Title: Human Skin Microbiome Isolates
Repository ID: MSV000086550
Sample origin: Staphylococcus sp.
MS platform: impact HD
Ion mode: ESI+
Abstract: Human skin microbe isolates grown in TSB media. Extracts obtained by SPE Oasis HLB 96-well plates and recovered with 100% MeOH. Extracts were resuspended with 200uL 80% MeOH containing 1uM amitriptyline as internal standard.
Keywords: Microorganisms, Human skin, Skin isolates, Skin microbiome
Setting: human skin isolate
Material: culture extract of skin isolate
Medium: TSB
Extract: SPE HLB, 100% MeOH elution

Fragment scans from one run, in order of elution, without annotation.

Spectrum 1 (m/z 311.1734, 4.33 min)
```text
108.9996,4.3
111.0136,9.1
125.0320,7.0
130.9776,5.0
148.9854,4.5
153.0297,23.9
163.0904,4.5
181.0992,8.5
191.0852,13.6
209.0981,100.0
210.1013,7.3
219.0863,5.1
237.0940,13.6
309.1201,4.3
```

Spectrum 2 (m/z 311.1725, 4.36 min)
```text
95.0529,6.2
111.0136,8.2
121.0701,5.4
148.9850,8.3
153.0291,36.2
163.0874,9.9
181.0980,15.0
187.0088,8.0
191.0842,20.8
209.0983,100.0
210.0984,5.9
237.0944,11.5
295.0503,7.0
309.1234,9.4
```

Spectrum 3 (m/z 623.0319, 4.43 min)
```text
289.9307,6.6
331.9427,13.8
351.9510,10.0
393.9626,24.8
413.9705,15.8
415.9660,15.1
455.9824,21.3
457.9785,6.1
475.9894,22.4
477.9850,37.2
540.0039,100.0
541.0048,8.6
558.0151,32.4
623.0317,78.3
```

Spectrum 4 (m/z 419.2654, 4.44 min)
```text
82.9467,7.6
86.0635,12.2
98.9427,7.1
112.9621,10.5
118.9725,7.3
129.0749,27.1
130.9754,100.0
148.9868,74.7
166.9993,48.5
197.1071,8.7
211.1219,12.7
243.1164,6.3
417.2490,8.5
419.2600,10.5
```

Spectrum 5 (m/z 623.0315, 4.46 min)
```text
289.9298,7.9
331.9427,12.8
351.9502,8.5
393.9625,22.6
413.9699,15.7
415.9652,13.7
455.9821,18.8
457.9782,6.4
475.9889,22.0
477.9847,37.0
540.0037,100.0
541.0067,10.7
558.0144,30.9
623.0310,77.9
```

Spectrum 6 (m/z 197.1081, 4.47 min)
```text
70.0297,39.3
72.0455,12.7
98.0283,48.7
98.9422,8.3
100.0434,16.8
109.0467,9.9
124.0833,70.0
124.9917,19.6
141.1095,11.6
150.9431,8.4
153.0454,13.0
154.0479,100.0
169.1107,33.3
197.1086,26.5
```

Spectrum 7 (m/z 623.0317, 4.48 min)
```text
289.9294,7.6
331.9431,14.7
351.9499,9.6
393.9631,25.7
413.9696,16.8
415.9651,12.0
455.9818,22.4
457.9782,6.9
475.9899,22.5
477.9847,40.4
540.0037,100.0
541.0051,8.8
558.0143,34.0
623.0312,77.0
```

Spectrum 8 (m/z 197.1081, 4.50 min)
```text
70.0297,57.5
72.0448,23.7
95.0549,7.8
98.0288,27.6
98.9441,9.0
100.0453,9.5
111.9988,15.8
124.0841,49.7
132.9322,13.2
152.0825,11.7
153.0414,15.2
154.0487,100.0
169.1115,27.0
197.1079,37.2
```

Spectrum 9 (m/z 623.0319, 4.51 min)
```text
289.9301,8.7
331.9427,13.1
351.9505,9.6
393.9624,25.2
413.9697,16.6
415.9652,14.8
455.9826,22.5
457.9781,6.6
475.9895,24.4
477.9855,41.0
540.0035,100.0
541.0056,9.2
558.0152,32.2
623.0313,74.7
```

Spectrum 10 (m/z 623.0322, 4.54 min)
```text
289.9305,6.4
331.9430,12.8
351.9510,9.7
393.9626,23.5
413.9690,13.6
415.9657,14.0
455.9819,22.4
457.9766,5.6
475.9891,25.5
477.9843,40.0
540.0034,100.0
541.0065,8.6
558.0139,33.8
623.0317,79.1
```

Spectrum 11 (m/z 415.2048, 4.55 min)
```text
107.0551,8.6
119.0567,100.0
120.0593,12.7
135.0544,15.7
```

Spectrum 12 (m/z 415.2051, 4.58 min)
```text
91.0209,6.6
107.0561,9.3
119.0569,100.0
120.0609,15.1
135.0531,16.4
```

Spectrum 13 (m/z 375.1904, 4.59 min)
```text
154.9913,4.9
179.0306,10.3
195.0636,5.3
211.0593,17.4
302.1212,8.0
319.1248,10.1
343.1631,72.7
344.1652,19.2
345.1639,4.3
358.1867,100.0
359.1905,27.9
360.1860,6.5
375.1900,95.7
```

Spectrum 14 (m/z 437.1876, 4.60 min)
```text
70.0295,5.0
130.9730,3.4
135.0898,3.5
148.9887,2.8
166.9998,3.5
183.1279,2.8
193.0163,2.7
358.1896,3.4
375.1917,7.3
397.1729,60.9
398.1760,16.2
415.1843,17.1
435.2670,3.5
437.1868,100.0
```

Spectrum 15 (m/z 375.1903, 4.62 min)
```text
154.9917,5.1
179.0305,8.6
195.0636,4.7
211.0596,17.7
302.1226,6.6
319.1249,10.1
343.1625,67.7
344.1654,18.7
345.1637,4.9
358.1868,93.1
359.1902,26.1
360.1868,5.4
375.1899,100.0
```

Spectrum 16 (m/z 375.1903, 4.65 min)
```text
130.9740,10.2
148.9868,8.3
154.9917,5.4
166.9991,5.5
179.0295,7.5
211.0593,18.6
287.0974,5.5
319.1259,11.3
343.1616,62.7
344.1660,14.2
358.1864,100.0
359.1920,22.7
360.1880,6.1
375.1892,77.7
```

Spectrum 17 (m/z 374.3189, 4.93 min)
```text
110.0425,7.0
112.9600,5.9
130.9743,29.3
148.9880,32.4
176.9458,6.2
223.0312,20.7
255.2158,100.0
256.2187,15.9
318.2288,6.2
331.9489,5.6
374.3188,6.0
```

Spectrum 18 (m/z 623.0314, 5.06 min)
```text
289.9301,7.5
331.9424,13.5
351.9495,9.3
393.9631,23.9
413.9702,15.0
415.9663,14.3
455.9814,21.5
457.9770,6.6
475.9886,24.1
477.9848,36.0
540.0032,100.0
541.0062,9.3
558.0145,30.7
623.0312,80.2
```

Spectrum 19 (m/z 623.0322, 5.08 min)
```text
289.9309,7.6
331.9433,12.3
351.9508,10.0
393.9631,22.0
413.9699,16.1
415.9662,14.2
455.9823,20.6
457.9770,7.4
475.9888,23.1
477.9848,37.0
540.0035,100.0
541.0065,9.9
558.0145,32.6
623.0312,78.4
```

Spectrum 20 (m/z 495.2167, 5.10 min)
```text
105.0031,63.8
106.0068,9.2
130.9746,7.0
148.9867,4.8
150.9872,5.3
211.0586,10.2
303.1035,4.3
373.1749,5.7
374.1785,6.5
422.1477,4.1
439.1537,13.4
440.1543,12.3
478.2107,5.2
495.2142,100.0
```

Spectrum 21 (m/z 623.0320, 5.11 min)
```text
289.9300,7.7
331.9431,14.3
351.9508,9.7
393.9632,23.7
413.9700,14.5
415.9667,15.8
455.9821,19.4
457.9789,6.7
475.9893,23.1
477.9850,36.0
540.0035,100.0
541.0078,8.3
558.0152,31.7
623.0311,77.2
```

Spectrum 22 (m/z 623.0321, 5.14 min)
```text
289.9308,7.3
331.9444,13.1
351.9502,8.2
393.9636,24.7
413.9700,17.5
415.9662,15.2
455.9820,20.5
457.9781,7.0
475.9885,24.4
477.9848,37.9
540.0036,100.0
541.0064,8.5
558.0146,32.4
623.0314,76.8
```

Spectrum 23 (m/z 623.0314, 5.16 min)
```text
289.9307,7.8
331.9433,12.8
351.9512,9.5
393.9633,24.9
413.9704,16.3
415.9661,15.0
455.9820,19.8
457.9780,7.9
475.9891,26.1
477.9843,38.2
540.0035,100.0
541.0054,9.9
558.0150,32.2
623.0313,74.0
```

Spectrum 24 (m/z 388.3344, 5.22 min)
```text
88.0419,4.4
114.0619,8.9
132.0749,70.4
133.0774,5.7
150.0879,7.5
283.2492,100.0
284.2538,19.7
388.3344,11.2
```

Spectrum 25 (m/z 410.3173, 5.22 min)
```text
88.0449,3.8
114.0610,4.5
132.0751,78.6
133.0765,3.6
136.9078,3.6
148.9871,4.7
154.9165,5.4
210.9511,3.4
246.9731,7.2
410.3154,100.0
```

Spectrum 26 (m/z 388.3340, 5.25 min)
```text
88.0432,6.1
114.0615,9.1
132.0749,67.5
133.0786,5.8
150.0866,8.5
283.2489,100.0
284.2530,18.1
388.3349,8.8
```

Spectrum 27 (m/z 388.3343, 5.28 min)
```text
88.0423,4.2
114.0626,6.2
132.0750,60.4
133.0783,5.7
150.0872,7.8
225.0239,6.3
283.2492,100.0
284.2531,22.5
388.3355,12.3
```

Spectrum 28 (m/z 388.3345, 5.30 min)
```text
88.0426,6.8
114.0620,8.9
132.0746,71.8
133.0790,5.0
149.0182,5.0
150.0881,5.3
207.0119,7.8
223.0456,12.5
225.0251,49.4
226.0242,13.5
283.2498,100.0
284.2527,18.2
299.0496,20.4
388.3346,12.8
```

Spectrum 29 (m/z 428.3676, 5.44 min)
```text
309.2666,100.0
310.2708,30.1
311.2752,4.8
428.3650,11.4
```

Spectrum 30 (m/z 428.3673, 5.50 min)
```text
309.2670,100.0
310.2716,24.7
311.2772,5.1
324.3130,4.5
428.3666,11.3
```

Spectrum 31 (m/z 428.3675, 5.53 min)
```text
99.0129,4.5
309.2661,100.0
310.2702,31.6
311.2794,4.9
428.3692,10.3
```

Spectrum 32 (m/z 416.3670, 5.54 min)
```text
283.2495,41.3
284.2514,7.0
297.2663,100.0
298.2697,20.8
416.3663,6.7
```

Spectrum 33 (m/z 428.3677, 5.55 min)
```text
95.0528,8.1
97.0684,6.8
123.0883,6.1
309.2672,100.0
310.2705,24.2
311.2771,4.9
428.3634,7.7
```

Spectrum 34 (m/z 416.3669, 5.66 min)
```text
114.0621,7.4
132.0748,81.8
133.0781,6.3
150.0874,5.9
283.2496,4.5
311.2825,100.0
312.2859,26.4
416.3662,22.8
```

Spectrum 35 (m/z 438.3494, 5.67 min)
```text
114.0621,2.4
132.0757,51.7
133.0789,5.7
395.1602,2.7
438.3491,100.0
```

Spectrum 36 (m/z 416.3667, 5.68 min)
```text
88.0422,5.1
114.0622,10.4
132.0749,79.2
133.0784,6.5
150.0870,6.1
311.2825,100.0
312.2863,23.4
416.3662,15.8
```

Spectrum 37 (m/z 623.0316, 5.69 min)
```text
289.9302,8.1
331.9427,11.7
351.9514,8.0
393.9628,21.3
413.9695,15.2
415.9655,14.0
455.9822,18.6
457.9792,5.6
475.9904,21.1
477.9846,38.2
540.0039,100.0
541.0071,10.5
558.0140,31.8
623.0320,92.8
```

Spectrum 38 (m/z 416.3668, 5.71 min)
```text
88.0425,6.2
114.0622,10.5
132.0748,91.9
133.0790,7.6
150.0868,7.1
311.2820,100.0
312.2865,24.6
416.3667,18.9
```

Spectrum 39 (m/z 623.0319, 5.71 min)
```text
289.9294,6.7
331.9428,13.3
351.9493,8.5
393.9639,21.8
413.9703,14.2
415.9663,13.9
455.9813,18.5
457.9778,5.9
475.9892,22.9
477.9846,41.2
540.0038,100.0
541.0059,10.0
558.0138,31.1
623.0309,81.0
```

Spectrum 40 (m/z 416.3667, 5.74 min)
```text
88.0423,5.1
114.0619,12.6
132.0750,80.3
133.0776,6.2
150.0878,6.7
311.2824,100.0
312.2854,21.1
416.3666,17.7
```

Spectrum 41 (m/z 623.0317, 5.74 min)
```text
289.9293,6.8
331.9426,13.0
351.9500,9.7
393.9629,23.9
413.9702,14.5
415.9663,10.9
455.9818,19.6
457.9794,7.6
475.9893,22.8
477.9840,36.7
540.0036,100.0
541.0051,8.9
558.0145,30.6
623.0314,78.8
```

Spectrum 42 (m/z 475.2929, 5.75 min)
```text
251.0302,100.0
252.0353,16.6
307.0963,83.9
308.1019,26.0
363.1624,66.2
364.1649,12.5
```

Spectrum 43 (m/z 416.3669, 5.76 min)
```text
88.0429,5.4
114.0622,8.9
132.0748,81.2
133.0770,4.2
150.0872,6.3
311.2829,100.0
312.2856,28.7
416.3665,15.5
```

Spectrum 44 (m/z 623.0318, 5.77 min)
```text
289.9301,7.4
331.9427,12.4
351.9511,10.0
393.9625,22.0
413.9702,14.1
415.9657,13.8
455.9815,19.2
457.9787,6.3
475.9890,23.3
477.9852,34.0
540.0037,100.0
541.0060,8.8
558.0143,29.9
623.0324,78.5
```

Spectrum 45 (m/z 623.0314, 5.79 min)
```text
289.9299,7.5
331.9431,14.2
351.9512,9.0
393.9625,25.2
413.9708,17.5
415.9653,14.8
455.9820,20.1
457.9799,6.5
475.9893,24.2
477.9839,41.8
540.0037,100.0
541.0053,10.0
558.0146,34.8
623.0316,78.2
```

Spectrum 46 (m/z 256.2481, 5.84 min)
```text
74.0240,2.3
88.0427,8.1
102.0597,11.7
114.0632,2.8
116.0771,2.8
130.0930,3.2
130.9730,2.3
148.9872,4.3
158.1307,2.6
256.2477,100.0
```

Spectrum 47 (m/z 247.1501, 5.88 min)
```text
83.0274,10.3
103.0228,6.1
107.0295,4.7
120.0529,9.5
121.0561,5.5
124.0597,100.0
125.0638,8.6
130.9716,4.5
148.0622,17.4
154.0483,10.9
```

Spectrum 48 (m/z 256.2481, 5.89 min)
```text
74.0252,5.7
88.0422,19.5
102.0609,9.9
116.0759,4.7
130.0965,4.2
256.2482,100.0
```

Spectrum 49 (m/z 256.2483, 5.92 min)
```text
74.0243,3.7
83.0520,1.9
85.0657,1.8
88.0429,14.2
97.0361,1.9
102.0596,10.9
116.0767,3.6
130.0960,2.4
144.1118,1.8
158.1298,4.0
256.2477,100.0
```

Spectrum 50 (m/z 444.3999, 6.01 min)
```text
171.1164,4.2
311.2824,100.0
312.2851,39.0
325.2986,45.6
326.3037,12.1
444.3989,10.6
```

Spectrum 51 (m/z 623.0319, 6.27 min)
```text
289.9295,6.7
331.9425,11.4
351.9492,10.4
393.9637,24.5
413.9706,15.1
415.9659,14.0
455.9818,20.5
457.9781,6.5
475.9904,22.7
477.9848,39.2
540.0036,100.0
541.0052,8.5
558.0145,28.9
623.0318,76.5
```

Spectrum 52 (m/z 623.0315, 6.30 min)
```text
289.9301,7.9
331.9426,13.0
351.9506,9.0
393.9627,26.0
413.9701,14.6
415.9656,15.4
455.9819,20.4
457.9783,6.7
475.9896,22.0
477.9842,38.9
540.0037,100.0
541.0073,9.8
558.0150,32.2
623.0312,77.9
```

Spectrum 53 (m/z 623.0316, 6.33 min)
```text
289.9302,7.4
331.9431,12.4
351.9495,10.3
393.9630,23.6
413.9698,14.2
415.9653,12.0
455.9816,20.7
457.9785,6.4
475.9882,22.6
477.9849,36.2
540.0034,100.0
541.0068,8.4
558.0148,29.1
623.0310,74.0
```

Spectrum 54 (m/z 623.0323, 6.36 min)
```text
289.9299,7.5
331.9434,14.9
351.9496,10.8
393.9632,25.7
413.9711,15.3
415.9666,15.1
455.9823,21.0
457.9774,7.0
475.9893,23.6
477.9850,41.8
540.0040,100.0
541.0057,9.0
558.0147,36.5
623.0319,80.4
```

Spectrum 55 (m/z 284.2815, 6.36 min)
```text
74.0237,4.2
88.0415,3.9
93.0383,1.8
95.0534,2.4
102.0604,12.2
116.0770,5.0
121.0722,2.1
130.0951,2.7
144.1138,3.8
284.2804,100.0
```

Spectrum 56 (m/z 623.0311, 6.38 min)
```text
289.9307,7.4
331.9427,14.3
351.9494,10.2
393.9633,22.7
413.9700,16.7
415.9646,13.3
455.9826,22.5
457.9781,7.6
475.9898,24.2
477.9849,39.9
540.0029,100.0
541.0052,9.4
558.0141,31.0
623.0317,76.1
```

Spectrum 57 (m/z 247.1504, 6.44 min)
```text
107.0301,4.1
120.0525,12.1
124.0586,100.0
148.0614,22.6
154.0484,7.6
165.0887,8.3
```

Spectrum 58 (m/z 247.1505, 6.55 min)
```text
83.0272,5.5
98.0289,4.1
107.0295,6.7
120.0540,6.3
124.0587,100.0
125.0619,4.7
148.0626,19.9
154.0500,7.9
165.0900,10.3
```

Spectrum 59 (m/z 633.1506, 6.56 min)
```text
223.0456,10.8
225.0345,8.8
284.9941,7.4
285.9984,10.1
286.9939,10.4
299.0497,12.9
301.0485,14.7
355.0579,14.6
356.0600,16.2
357.0592,35.6
358.0551,6.9
361.0165,10.4
373.0942,8.9
633.1492,100.0
```

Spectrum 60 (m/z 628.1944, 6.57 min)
```text
223.0451,61.2
225.0252,39.5
266.9832,16.2
281.0381,14.5
284.9954,56.9
285.9954,18.6
299.0489,55.0
300.0487,22.3
355.0613,100.0
356.0609,53.3
357.0577,18.5
359.0182,23.1
360.0210,14.5
371.0933,15.8
```

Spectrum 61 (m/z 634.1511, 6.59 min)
```text
223.0449,11.6
225.0412,22.9
226.0269,14.9
227.0208,8.5
286.9911,7.7
299.0496,10.8
301.0473,12.6
356.0591,21.6
357.0584,14.1
358.0596,21.2
359.0570,9.6
361.0193,7.2
374.0939,7.4
634.1501,100.0
```

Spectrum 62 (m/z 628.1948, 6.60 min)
```text
167.0332,17.9
223.0463,60.5
225.0256,49.2
266.9828,20.7
281.0397,18.7
284.9961,55.7
285.9974,14.8
299.0492,55.0
300.0493,20.6
355.0597,100.0
356.0627,35.4
357.0576,16.9
359.0185,27.7
371.0932,21.2
```

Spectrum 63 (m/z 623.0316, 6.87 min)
```text
289.9298,7.9
331.9428,14.2
351.9510,9.6
393.9629,23.8
413.9705,12.9
415.9651,14.4
455.9824,19.1
457.9789,6.7
475.9891,23.5
477.9856,41.9
540.0039,100.0
541.0067,9.7
558.0150,32.2
623.0317,84.3
```

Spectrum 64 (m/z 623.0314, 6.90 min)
```text
289.9306,8.0
331.9430,14.1
351.9503,9.6
393.9618,25.4
413.9702,15.4
415.9650,15.2
455.9825,19.1
457.9785,6.7
475.9894,22.2
477.9849,39.2
540.0036,100.0
541.0060,8.4
558.0150,34.6
623.0317,77.8
```

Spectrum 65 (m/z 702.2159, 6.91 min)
```text
194.9829,17.3
223.0443,54.3
225.0260,21.3
281.0366,19.0
284.9961,29.7
299.0495,60.6
300.0506,17.0
355.0602,100.0
356.0622,41.9
357.0576,22.6
359.0204,52.7
360.0198,17.4
371.0919,20.9
429.0815,21.9
```

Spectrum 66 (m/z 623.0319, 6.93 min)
```text
289.9308,9.2
331.9427,14.0
351.9498,10.4
393.9629,25.9
413.9699,16.5
415.9664,14.6
455.9823,23.4
457.9783,7.4
475.9887,26.1
477.9855,40.6
540.0043,100.0
541.0065,8.5
558.0146,32.1
623.0317,79.8
```

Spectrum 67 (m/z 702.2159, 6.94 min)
```text
194.9815,28.7
223.0455,54.5
225.0247,22.0
281.0365,16.0
284.9962,34.8
299.0486,63.4
355.0595,100.0
356.0606,41.7
357.0589,29.5
359.0197,54.8
360.0180,17.8
361.0184,16.0
371.0926,27.9
429.0829,31.5
```

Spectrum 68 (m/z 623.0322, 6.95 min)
```text
289.9294,8.5
331.9425,13.6
351.9497,9.5
373.9552,6.2
393.9622,27.8
413.9703,14.7
415.9660,14.0
455.9816,21.0
475.9896,24.6
477.9851,39.7
540.0037,100.0
541.0074,9.1
558.0141,32.7
623.0314,84.1
```

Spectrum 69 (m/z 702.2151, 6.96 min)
```text
194.9829,50.6
223.0462,33.6
225.0243,20.1
281.0405,16.0
284.9953,37.2
299.0502,53.5
355.0600,100.0
356.0597,34.7
357.0560,20.9
359.0176,52.8
361.0166,14.1
371.0912,27.3
429.0788,20.6
509.4563,14.4
```

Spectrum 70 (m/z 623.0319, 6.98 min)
```text
289.9298,7.0
331.9430,12.9
351.9504,9.9
393.9629,24.7
413.9702,15.7
415.9662,13.3
455.9830,19.1
457.9786,6.8
475.9893,21.6
477.9854,35.7
540.0042,100.0
541.0054,8.6
558.0143,34.7
623.0319,75.3
```

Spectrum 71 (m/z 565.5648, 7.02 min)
```text
95.0550,4.2
281.2811,7.6
282.2658,100.0
283.2679,21.1
299.2947,15.0
300.2977,7.2
309.3140,20.3
310.2989,99.3
311.3018,25.2
327.3264,14.0
```

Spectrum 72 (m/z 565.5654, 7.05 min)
```text
281.2815,14.5
282.2650,94.2
283.2690,23.7
284.2738,4.3
299.2918,13.8
300.2935,4.9
309.3147,18.7
310.2997,100.0
311.3010,23.3
327.3263,11.5
328.3316,4.6
565.5644,5.6
```

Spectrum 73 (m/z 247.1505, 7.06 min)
```text
98.0272,4.9
107.0298,15.6
124.0585,100.0
125.0627,4.0
148.0625,26.4
165.0892,6.4
```

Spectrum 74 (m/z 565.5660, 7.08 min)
```text
281.2829,18.5
282.2652,100.0
283.2686,25.3
299.2932,15.9
300.2974,5.3
309.3154,17.5
310.2987,97.4
311.3011,25.1
312.3032,4.2
327.3257,23.8
328.3281,5.0
```

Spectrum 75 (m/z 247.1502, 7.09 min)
```text
83.0266,4.7
107.0297,7.8
120.0530,9.8
124.0592,100.0
125.0609,4.4
148.0621,30.1
154.0482,6.2
165.0899,10.5
```

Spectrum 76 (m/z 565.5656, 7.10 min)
```text
281.2793,9.6
282.2654,90.6
283.2687,22.6
299.2922,19.0
309.3147,19.0
310.2993,100.0
311.3017,19.7
327.3249,19.4
328.3286,5.0
565.5682,4.1
```

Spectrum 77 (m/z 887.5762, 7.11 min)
```text
194.9826,2.2
299.2432,1.2
300.2487,0.8
347.0872,0.7
365.0946,0.6
523.4701,0.6
524.4748,1.2
645.3458,9.1
646.3420,2.1
647.3546,1.1
717.4735,1.5
718.4797,0.5
887.5757,100.0
```

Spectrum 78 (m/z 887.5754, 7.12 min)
```text
194.9816,1.8
299.2435,1.6
300.2497,0.9
365.0960,0.8
523.4662,0.9
524.4710,0.9
645.3469,10.8
646.3493,3.6
647.3463,1.0
717.4800,0.6
887.5745,100.0
```

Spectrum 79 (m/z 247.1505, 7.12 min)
```text
83.0258,5.6
98.0275,4.8
107.0300,10.1
120.0541,9.1
124.0592,100.0
125.0612,6.8
148.0616,26.8
154.0487,10.0
165.0899,13.1
```

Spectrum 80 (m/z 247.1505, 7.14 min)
```text
120.0518,5.9
124.0587,100.0
125.0627,5.0
148.0621,23.9
154.0497,4.7
165.0906,10.7
```

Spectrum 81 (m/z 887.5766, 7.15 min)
```text
194.9848,3.6
299.2464,0.7
300.2467,0.8
523.4681,0.9
524.4784,1.0
645.3452,10.7
646.3458,3.0
647.3527,1.2
717.4742,1.7
718.4781,1.7
739.4509,0.9
887.5754,100.0
```

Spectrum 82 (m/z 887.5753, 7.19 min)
```text
194.9823,5.5
299.2440,1.6
523.4745,1.1
524.4670,1.2
631.3361,1.4
645.3428,8.3
646.3536,2.6
717.4725,2.7
718.4727,1.2
739.4517,1.6
887.5754,100.0
```

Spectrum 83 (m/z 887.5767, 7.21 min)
```text
194.9822,9.3
283.0031,1.2
299.2465,2.3
300.2490,1.2
301.2527,1.0
365.0949,0.9
523.4740,1.2
645.3457,7.2
646.3510,2.1
717.4662,2.5
718.4754,1.1
739.4508,1.0
887.5765,100.0
```

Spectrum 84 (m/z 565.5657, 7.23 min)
```text
281.2814,17.1
282.2657,99.9
283.2683,23.6
299.2930,17.4
309.3144,17.9
310.2988,100.0
311.3022,26.0
327.3260,16.9
565.5667,4.5
```

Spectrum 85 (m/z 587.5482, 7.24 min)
```text
310.2961,1.0
419.1149,1.4
420.1207,1.2
475.1786,3.5
475.9853,1.1
476.1793,1.6
531.2433,3.4
558.0135,8.8
585.4752,0.9
587.5475,100.0
```

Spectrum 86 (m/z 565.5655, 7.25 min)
```text
281.2810,16.9
282.2659,94.0
283.2689,22.7
299.2931,16.9
309.3145,17.5
310.2984,100.0
311.3021,24.4
327.3262,19.0
328.3280,4.8
```

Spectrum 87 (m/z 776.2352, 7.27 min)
```text
167.0313,12.1
223.0454,27.9
225.0255,13.2
281.0380,11.9
284.9978,28.0
299.0494,52.9
300.0496,18.6
355.0598,100.0
356.0608,33.6
357.0575,24.2
359.0189,38.5
360.0204,14.2
371.0919,26.5
429.0819,17.8
```

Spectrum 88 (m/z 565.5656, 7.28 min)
```text
281.2813,20.4
282.2662,100.0
283.2685,22.8
299.2932,19.7
300.2970,5.5
309.3148,14.3
310.2984,91.4
311.3015,24.9
327.3249,13.6
328.3301,5.6
565.5633,4.6
```

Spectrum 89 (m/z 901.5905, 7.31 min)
```text
194.9811,0.8
313.2569,0.5
371.2613,0.5
538.4948,0.8
631.3214,0.5
645.3455,1.7
659.3593,0.6
685.4423,0.8
731.4791,0.7
739.4524,0.8
901.5906,100.0
```

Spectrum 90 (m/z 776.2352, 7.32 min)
```text
194.9825,22.9
223.0450,24.0
281.0388,17.1
284.9973,20.8
299.0493,57.6
341.0092,15.9
355.0609,100.0
356.0607,31.5
357.0562,23.9
359.0176,30.4
360.0221,21.4
371.0941,19.6
429.0809,19.2
431.0846,13.1
```

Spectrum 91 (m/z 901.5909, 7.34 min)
```text
194.9813,0.7
313.2665,0.6
523.4644,0.6
538.4933,0.9
631.3271,0.9
645.3459,2.9
646.3427,0.8
659.3561,0.9
660.3687,1.2
739.4559,1.3
901.5911,100.0
```
